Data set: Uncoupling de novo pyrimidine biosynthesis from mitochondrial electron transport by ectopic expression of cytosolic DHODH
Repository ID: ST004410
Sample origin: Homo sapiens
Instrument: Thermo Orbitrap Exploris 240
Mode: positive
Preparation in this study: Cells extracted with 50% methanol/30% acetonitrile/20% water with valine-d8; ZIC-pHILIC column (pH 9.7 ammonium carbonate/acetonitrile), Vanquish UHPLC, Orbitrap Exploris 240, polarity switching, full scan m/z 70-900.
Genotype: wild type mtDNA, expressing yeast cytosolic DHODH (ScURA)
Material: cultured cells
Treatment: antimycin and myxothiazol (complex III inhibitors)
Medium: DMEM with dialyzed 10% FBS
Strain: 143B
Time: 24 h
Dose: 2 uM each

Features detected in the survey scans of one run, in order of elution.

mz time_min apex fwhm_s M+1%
809.589 1.18 6.1e5 12 -
680.481 1.18 4.6e5 10 -
488.253 1.18 2.7e5 8 -
394.353 1.18 2.3e5 9 -
811.604 1.18 2.2e5 8 -
476.184 1.18 2.2e5 10 -
521.197 1.18 2.0e5 15 -
155.154 1.18 1.8e5 56 -
335.279 1.18 1.7e5 6 -
744.590 1.18 1.6e5 5 -
460.293 1.18 1.5e5 12 -
794.606 1.18 1.4e5 6 -
552.291 1.18 1.4e5 9 -
168.123 1.18 9.2e4 52 -
678.507 1.19 6.1e5 12 -
487.192 1.19 3.2e5 11 -
718.575 1.19 3.1e5 10 -
622.408 1.19 2.3e5 10 -
488.151 1.19 2.1e5 11 -
131.070 1.19 1.5e5 7 -
417.336 1.19 1.4e5 14 -
150.027 1.19 1.3e5 13 -
556.304 1.21 2.6e5 15 -
459.186 1.21 1.5e5 14 -
378.285 1.21 1.1e5 9 -
299.258 1.22 3.0e5 15 -
676.454 1.22 2.7e5 12 -
531.291 1.22 2.6e5 19 -
336.311 1.22 2.4e5 20 -
370.332 1.22 1.7e5 10 -
370.295 1.22 1.5e5 14 -
498.379 1.22 1.5e5 14 -
326.305 1.22 1.4e5 8 -
298.186 1.22 1.4e5 12 -
394.289 1.22 1.2e5 7 -
470.348 1.24 8.2e5 16 33
524.335 1.24 4.5e5 20 -
400.244 1.24 2.8e5 15 -
880.285 1.24 2.8e5 5 -
441.158 1.24 2.4e5 7 -
